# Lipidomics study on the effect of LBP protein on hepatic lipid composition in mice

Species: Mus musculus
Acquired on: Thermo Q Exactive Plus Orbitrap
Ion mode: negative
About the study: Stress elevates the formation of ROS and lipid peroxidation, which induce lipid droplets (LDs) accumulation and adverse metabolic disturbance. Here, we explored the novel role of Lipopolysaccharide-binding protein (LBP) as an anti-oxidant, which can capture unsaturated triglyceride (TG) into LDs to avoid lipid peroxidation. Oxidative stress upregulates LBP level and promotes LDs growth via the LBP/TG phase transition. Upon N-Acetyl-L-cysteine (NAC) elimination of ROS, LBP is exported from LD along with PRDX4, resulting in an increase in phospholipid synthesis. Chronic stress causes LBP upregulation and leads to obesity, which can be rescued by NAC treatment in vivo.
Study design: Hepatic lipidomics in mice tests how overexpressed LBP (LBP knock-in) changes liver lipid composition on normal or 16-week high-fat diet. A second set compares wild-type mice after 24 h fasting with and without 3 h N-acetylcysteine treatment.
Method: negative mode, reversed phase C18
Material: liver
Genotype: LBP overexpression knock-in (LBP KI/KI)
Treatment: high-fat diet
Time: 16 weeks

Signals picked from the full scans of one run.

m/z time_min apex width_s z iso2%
344.1331 2.96 4.3e4 20 - -
594.3744 2.98 2.2e5 12 - -
579.3867 2.98 6.2e4 11 - -
269.1740 2.98 5.8e4 36 - -
352.2834 2.98 5.5e4 9 - -
312.2242 2.98 5.4e4 46 - -
214.9503 2.98 5.1e4 87 - -
243.0857 2.98 4.7e4 57 - -
594.3380 2.98 4.6e4 8 - -
243.1947 2.98 4.6e4 15 - -
299.0001 2.98 3.8e4 68 - -
540.8182 2.98 3.7e4 5 - -
327.2307 3.01 2.7e5 9 1 -
443.2984 3.01 6.4e4 31 - -
892.2488 3.01 4.5e4 9 - -
229.1791 3.01 3.7e4 19 - -
1003.6687 3.03 1.6e5 8 1 -
288.9345 3.03 1.3e5 297 - -
301.5404 3.03 9.2e4 12 - -
228.9583 3.03 6.6e4 112 - -
266.1495 3.03 5.5e4 48 - -
469.0181 3.03 5.4e4 8 - -
363.8737 3.03 4.0e4 47 - -
660.3696 3.05 9.7e4 5 - -
596.2762 3.05 8.0e4 11 - -
493.2389 3.05 7.8e4 28 - -
674.2389 3.05 6.4e4 12 - -
346.0158 3.05 4.8e4 43 - -
581.2342 3.05 4.7e4 12 - -
225.1476 3.05 4.6e4 37 - -
404.1014 3.05 4.4e4 7 - -
293.2104 3.05 4.4e4 23 - -
311.1843 3.05 3.9e4 18 - -
207.9742 3.05 3.7e4 64 - -
746.2383 3.08 2.5e5 11 - -
538.2648 3.08 2.2e5 11 1 27
564.2681 3.08 1.7e5 11 - -
814.2251 3.08 1.6e5 11 1 -
648.2181 3.08 1.3e5 11 1 -
632.2546 3.08 1.3e5 11 - -
600.2563 3.08 1.2e5 11 1 -
716.2053 3.08 1.2e5 11 1 -
592.3204 3.08 1.2e5 11 - -
882.2112 3.08 1.1e5 12 - -
283.2623 3.08 1.0e5 23 - -
700.2392 3.08 9.8e4 12 - -
606.2527 3.08 9.6e4 12 - -
626.2361 3.08 8.8e4 9 - -
820.2417 3.08 7.7e4 11 - -
429.8741 3.08 5.6e4 12 - -
215.0673 3.08 5.5e4 27 - -
621.2341 3.08 5.5e4 8 - -
660.3070 3.08 5.2e4 9 - -
690.2238 3.08 5.0e4 11 - -
330.9191 3.08 4.9e4 20 - -
253.1427 3.08 4.2e4 23 - -
316.0341 3.08 4.2e4 13 - -
279.0368 3.08 4.0e4 12 - -
247.8080 3.10 1.9e5 38 - -
752.2546 3.10 1.9e5 12 1 -
961.6218 3.10 1.6e5 10 1 -
983.6039 3.10 1.1e5 8 - -
249.8060 3.10 1.0e5 37 - -
694.2208 3.10 7.4e4 11 - -
594.2871 3.10 5.8e4 9 - -
768.2272 3.10 5.1e4 10 - -
580.2310 3.12 1.8e5 12 - -
578.2736 3.12 9.6e4 11 - -
625.2288 3.12 7.4e4 12 - -
762.2070 3.12 6.6e4 11 - -
830.1950 3.12 5.8e4 11 - -
778.1755 3.12 4.9e4 11 - -
209.1165 3.12 4.2e4 31 - -
846.1637 3.12 3.7e4 7 - -
301.5447 3.14 7.4e4 13 - -
622.2371 3.14 5.8e4 11 - -
784.1931 3.14 5.2e4 11 - -
297.9837 3.14 4.3e4 57 - -
506.3217 3.17 1.9e5 12 1 -
578.3433 3.19 6.3e4 16 - -
275.1483 3.21 3.9e4 201 - -
546.8364 3.21 3.6e4 9 - -
214.9923 3.21 3.6e4 42 - -
627.3482 3.23 6.9e4 13 - -
303.2309 3.30 2.5e5 11 - -
558.9163 3.32 4.1e4 66 - -
304.2343 3.37 5.6e4 11 - -
692.4469 3.39 6.9e4 11 1 -
342.2450 3.39 4.1e4 12 - -
502.8559 3.41 5.3e4 24 - -
650.8002 3.41 3.9e4 14 - -
294.8833 3.41 3.8e4 134 - -
455.2472 3.41 3.7e4 14 - -
336.8564 3.43 1.3e5 5 - -
316.0342 3.43 3.8e4 73 - -
305.9155 3.48 3.8e4 68 - -
582.3748 3.50 1.4e5 12 1 -
554.3793 3.50 3.5e4 9 - -
439.8857 3.57 5.7e4 32 - -
617.1517 3.57 4.5e4 32 - -
676.7932 3.57 3.5e4 15 - -
464.3116 3.59 8.0e4 10 1 -
279.2311 3.59 5.8e4 14 - -
434.8687 3.59 3.9e4 103 - -
428.9589 3.59 3.7e4 48 - -
469.0181 3.62 5.0e4 56 - -
313.2728 3.62 4.3e4 11 - -
472.8308 3.66 1.8e5 5 - -
404.8437 3.66 7.7e4 10 - -
262.7669 3.66 6.2e4 14 - -
608.8068 3.66 4.7e4 12 - -
494.3221 3.71 9.2e4 11 1 -
215.0237 3.71 5.2e4 39 - -
214.9887 3.71 4.6e4 11 - -
466.3273 3.73 4.2e4 12 - -
301.5432 3.73 4.0e4 18 - -
231.1220 3.73 3.6e4 158 - -
414.8867 3.75 5.5e4 127 - -
582.8134 3.75 3.5e4 10 - -
722.4572 3.80 9.9e4 18 1 -
494.6142 3.84 3.5e4 27 - -
635.3624 3.87 7.9e4 10 - -
553.4552 3.87 7.2e4 10 - -
570.4453 3.87 4.4e4 8 - -
270.7492 3.87 3.8e4 65 - -
215.8359 3.87 3.7e4 70 - -
607.3308 3.93 4.1e4 10 - -
273.1325 3.93 3.8e4 52 - -
556.8779 3.98 3.8e4 49 - -
696.7907 3.98 3.6e4 94 - -
336.8564 4.05 1.4e5 8 - -
428.9585 4.09 3.6e4 10 - -
348.9380 4.09 3.6e4 65 - -
550.2789 4.14 1.0e5 13 - -
523.2596 4.14 3.5e4 11 - -
595.2593 4.16 4.2e4 12 - -
601.2763 4.18 1.1e5 12 1 -
669.2635 4.18 6.6e4 15 - -
663.2459 4.18 4.2e4 10 - -
446.8437 4.18 3.7e4 141 - -
737.2497 4.18 3.5e4 8 - -
536.8193 4.18 3.5e4 54 - -
478.8490 4.18 3.5e4 74 - -
596.3903 4.23 2.4e5 12 1 -
403.2617 4.23 4.3e4 14 - -
450.8420 4.27 5.4e4 53 - -
301.5403 4.27 4.4e4 16 - -
215.0237 4.27 4.3e4 12 - -
497.8617 4.29 4.1e4 101 - -
310.8556 4.32 5.3e4 103 - -
328.9015 4.32 3.8e4 39 - -
430.8586 4.45 5.3e4 74 - -
334.8952 4.45 3.9e4 149 - -
433.8695 4.47 3.9e4 121 - -
634.8208 4.50 6.5e4 196 - -
214.9526 4.50 3.8e4 38 - -
508.3376 4.52 1.2e5 12 1 -
514.2810 4.52 1.1e5 5 - -
638.8299 4.52 5.1e4 60 - -
388.8713 4.54 2.2e5 154 - -
592.8334 4.54 1.3e5 165 - -
332.8578 4.54 5.5e4 175 - -
514.8150 4.54 4.8e4 53 - -
676.7946 4.54 4.6e4 32 - -
598.7899 4.54 4.2e4 92 - -
650.7997 4.54 4.1e4 38 - -
670.7764 4.54 4.1e4 15 - -
344.1331 4.57 3.7e4 15 - -
467.3168 4.59 5.6e4 9 - -
508.8729 4.61 2.2e5 131 1 -
441.1875 4.61 5.7e4 9 - -
361.8874 4.61 5.2e4 98 - -
517.1684 4.61 3.9e4 12 - -
576.8605 4.63 1.7e5 99 - -
384.8725 4.63 8.6e4 165 - -
570.8432 4.63 6.1e4 70 - -
654.8031 4.63 4.9e4 123 - -
706.8164 4.63 4.4e4 38 - -
240.9265 4.63 3.7e4 106 - -
316.8851 4.65 9.4e4 168 - -
566.8338 4.65 8.9e4 150 - -
482.8735 4.65 6.1e4 104 - -
518.8286 4.65 5.5e4 23 - -
214.9494 4.65 4.3e4 11 - -
427.8559 4.68 3.9e4 135 - -
248.8981 4.72 1.4e5 270 - -
215.0652 4.72 4.5e4 68 - -
770.7953 4.72 4.2e4 24 - -
530.8025 4.72 3.7e4 53 - -
281.2467 4.79 2.3e5 16 - -
550.8606 4.79 7.6e4 68 - -
498.8460 4.79 7.3e4 123 - -
356.9197 4.79 6.6e4 223 - -
467.2029 4.79 4.5e4 12 - -
493.2024 4.79 4.2e4 7 - -
456.8585 4.81 2.3e5 191 - -
372.8991 4.81 2.2e5 180 - -
524.8455 4.81 2.0e5 245 - -
644.8475 4.81 1.0e5 125 - -
586.8162 4.81 6.7e4 64 - -
289.8835 4.81 5.8e4 47 - -
365.8824 4.81 5.7e4 108 - -
464.8761 4.81 4.2e4 12 - -
582.8159 4.81 3.8e4 62 - -
543.1847 4.81 3.8e4 11 - -
501.8567 4.81 3.6e4 68 - -
492.8954 4.86 5.9e4 280 - -
215.0237 4.86 4.7e4 50 - -
282.2500 4.86 4.3e4 27 - -
514.2812 4.88 1.2e5 6 - -
508.3529 4.88 7.2e4 12 - -
298.9090 4.88 5.6e4 19 - -
718.7875 4.88 3.9e4 80 - -
660.8203 4.95 7.7e4 92 - -
628.8040 4.97 3.7e4 118 - -
424.9085 4.99 6.7e4 240 - -
672.7923 5.02 3.9e4 31 - -
214.9883 5.04 3.5e4 11 - -
514.8157 5.06 4.3e4 27 - -
336.8564 5.08 1.4e5 7 - -
370.2760 5.08 7.2e4 15 - -
262.7671 5.08 4.7e4 37 - -
443.8282 5.08 4.7e4 88 - -
526.8457 5.08 4.0e4 34 - -
301.5414 5.08 3.8e4 37 - -
379.9193 5.15 6.6e4 87 - -
400.8449 5.20 4.7e4 129 - -
582.8045 5.22 4.4e4 39 - -
734.7622 5.22 3.8e4 9 - -
316.0342 5.22 3.5e4 19 - -
945.4831 5.24 8.1e4 18 1 -
1013.4712 5.24 6.8e4 9 - -
273.1325 5.24 3.6e4 85 - -
736.5153 5.26 1.8e5 9 1 17
336.8564 5.31 2.7e5 7 - -
472.8303 5.31 2.5e5 5 - -
540.8183 5.31 1.3e5 8 - -
254.7730 5.31 3.8e4 12 - -
341.3038 5.33 1.2e5 7 - -
446.8285 5.36 4.5e4 99 - -
411.8783 5.36 4.3e4 53 - -
225.8955 5.36 3.7e4 100 - -
494.3585 5.40 5.1e4 8 - -
618.8477 5.45 6.7e4 170 - -
523.0857 5.47 3.6e4 43 - -
214.9529 5.47 3.6e4 37 - -
316.0342 5.49 4.4e4 66 - -
553.4555 5.51 1.9e5 8 1 -
570.4456 5.51 1.1e5 7 - -
543.4267 5.51 9.7e4 7 1 -
214.9918 5.51 4.1e4 12 - -
428.9587 5.51 3.9e4 112 - -
635.3620 5.53 2.4e5 9 1 -
311.9323 5.53 3.6e4 234 - -
754.8202 5.53 3.5e4 16 - -
468.8322 5.56 4.6e4 19 - -
708.8244 5.56 3.7e4 31 - -
588.8339 5.58 4.6e4 14 - -
598.7902 5.65 3.6e4 30 - -
214.9923 5.69 4.3e4 18 - -
588.8210 5.74 4.6e4 7 - -
560.8825 5.74 4.5e4 165 - -
367.9040 5.76 2.5e5 16 - -
258.9140 5.76 2.2e5 20 - -
299.9170 5.76 2.0e5 12 - -
540.8178 5.76 1.6e5 7 - -
390.8681 5.76 9.8e4 8 - -
307.8539 5.76 9.6e4 6 - -
252.7759 5.76 8.6e4 7 - -
608.8065 5.76 8.0e4 8 - -
262.7672 5.76 7.7e4 8 - -
396.8888 5.76 7.3e4 27 - -
232.9296 5.76 6.2e4 16 - -
392.8932 5.76 4.5e4 93 - -
458.8599 5.76 4.1e4 22 - -
264.8707 5.76 3.7e4 26 - -
676.7936 5.76 3.7e4 24 - -
233.9284 5.76 3.5e4 11 - -
536.8196 5.78 5.9e4 16 - -
654.8031 5.78 4.8e4 59 - -
513.3398 5.78 4.7e4 84 - -
582.8073 5.78 4.3e4 20 - -
446.8284 5.80 4.4e4 40 - -
215.0647 5.83 4.8e4 67 - -
259.1168 5.83 3.5e4 21 - -
780.8208 5.85 3.7e4 42 - -
653.4597 5.87 4.5e4 8 - -
438.8710 5.87 3.8e4 69 - -
590.4427 5.87 3.7e4 5 - -
464.8759 5.89 3.9e4 90 - -
933.4850 5.92 9.1e4 5 - -
728.8074 5.94 5.8e4 53 - -
558.9164 5.94 4.0e4 65 - -
834.5460 5.96 1.4e5 13 1 -
818.5508 5.96 4.3e4 5 - -
215.0237 5.98 4.3e4 23 - -
314.9305 5.98 3.9e4 131 - -
452.8601 6.01 6.8e4 32 - -
492.6137 6.01 3.5e4 84 - -
312.8735 6.03 3.6e4 16 - -
244.8864 6.05 4.2e4 57 - -
712.8339 6.07 5.7e4 23 - -
275.1119 6.07 3.6e4 24 - -
673.3892 6.09 8.3e4 7 - -
791.4829 6.09 7.9e4 7 - -
858.5444 6.09 6.7e4 9 - -
285.9065 6.09 5.8e4 45 - -
325.8600 6.09 4.1e4 157 - -
454.8448 6.09 3.6e4 12 - -
225.8955 6.12 4.4e4 69 - -
497.8617 6.16 3.7e4 96 - -
841.4980 6.18 2.3e5 8 1 -
523.0857 6.18 4.0e4 58 - -
724.8049 6.21 4.3e4 23 - -
496.9463 6.21 3.6e4 43 - -
582.8775 6.23 2.2e5 166 - -
917.5352 6.23 7.1e4 7 - -
214.9521 6.23 4.4e4 59 - -
594.8514 6.23 4.4e4 19 - -
283.2623 6.25 9.8e4 11 1 -
656.8182 6.25 5.7e4 25 - -
520.8475 6.25 5.2e4 21 - -
545.1994 6.25 3.6e4 5 - -
915.5939 6.27 1.0e5 5 - -
961.6006 6.27 1.0e5 5 1 -
951.5727 6.27 9.4e4 5 - -
344.1330 6.27 4.8e4 12 - -
294.1773 6.27 3.9e4 11 - -
379.0801 6.27 3.9e4 80 - -
718.7861 6.30 4.1e4 140 - -
392.8932 6.30 3.6e4 32 - -
560.4323 6.32 9.0e4 7 - -
371.8984 6.32 8.3e4 249 - -
215.0671 6.32 4.7e4 81 - -
412.8494 6.32 4.5e4 27 - -
215.0237 6.32 3.8e4 19 - -
393.8912 6.34 5.4e4 8 - -
368.8866 6.36 1.2e5 124 - -
885.4855 6.36 9.2e4 5 1 -
232.9129 6.36 5.7e4 14 - -
650.8014 6.36 3.9e4 14 - -
472.3333 6.36 3.5e4 27 - -
923.5009 6.39 6.8e4 13 1 -
969.0121 6.41 7.3e4 7 - -
222.9818 6.41 4.0e4 152 - -
438.8710 6.43 3.7e4 82 - -
505.3295 6.45 2.3e5 8 1 -
587.2362 6.48 1.3e5 7 - -
536.8193 6.48 4.5e4 99 - -
786.8381 6.48 3.7e4 20 - -
238.9299 6.50 1.0e5 172 - -
724.8686 6.50 4.4e4 24 - -
832.5325 6.50 3.7e4 5 - -
718.8513 6.52 6.7e4 57 - -
254.9150 6.54 1.8e5 173 - -
743.4819 6.54 5.6e4 7 - -
686.8341 6.54 5.5e4 74 - -
460.3273 6.54 3.8e4 46 - -
587.6867 6.54 3.7e4 28 - -
792.7898 6.54 3.6e4 42 - -
296.8883 6.54 3.5e4 55 - -
301.5401 6.54 3.5e4 9 - -
316.8726 6.56 6.7e4 81 - -
279.8547 6.56 4.6e4 81 - -
754.8211 6.56 3.7e4 12 - -
702.8079 6.61 6.2e4 53 - -
513.3397 6.61 4.0e4 27 - -
532.8630 6.61 3.8e4 32 - -
269.1377 6.61 3.7e4 77 - -
793.4983 6.63 2.1e5 7 1 16
400.9065 6.63 8.7e4 155 - -
1092.2986 6.63 3.9e4 27 - -
650.7957 6.63 3.8e4 27 - -
580.8630 6.63 3.5e4 24 - -
867.5135 6.66 2.2e5 7 1 -
494.6143 6.66 4.8e4 34 - -
492.6134 6.66 3.9e4 42 - -
215.8358 6.66 3.8e4 11 - -
843.5140 6.68 1.4e5 7 1 -
691.4243 6.68 7.4e4 5 - -
566.8996 6.68 4.1e4 90 - -
401.9230 6.68 3.8e4 79 - -
446.8289 6.68 3.7e4 30 - -
734.8249 6.70 5.2e4 108 - -
214.9491 6.70 4.6e4 19 - -
608.8061 6.74 3.7e4 26 - -
616.4582 6.77 2.3e5 8 1 -
336.8565 6.77 1.2e5 8 - -
386.8569 6.77 5.4e4 46 - -
262.7670 6.77 5.2e4 13 - -
307.8539 6.77 4.0e4 23 - -
676.7954 6.77 3.7e4 16 - -
769.4983 6.79 2.7e5 7 1 -
837.4844 6.79 5.4e4 5 - -
520.9067 6.81 2.7e5 173 1 -
276.7973 6.81 1.9e5 114 - -
514.2810 6.81 7.2e4 11 - -
604.8069 6.81 4.4e4 30 - -
905.5143 6.83 6.3e4 5 - -
836.5600 6.83 4.7e4 7 - -
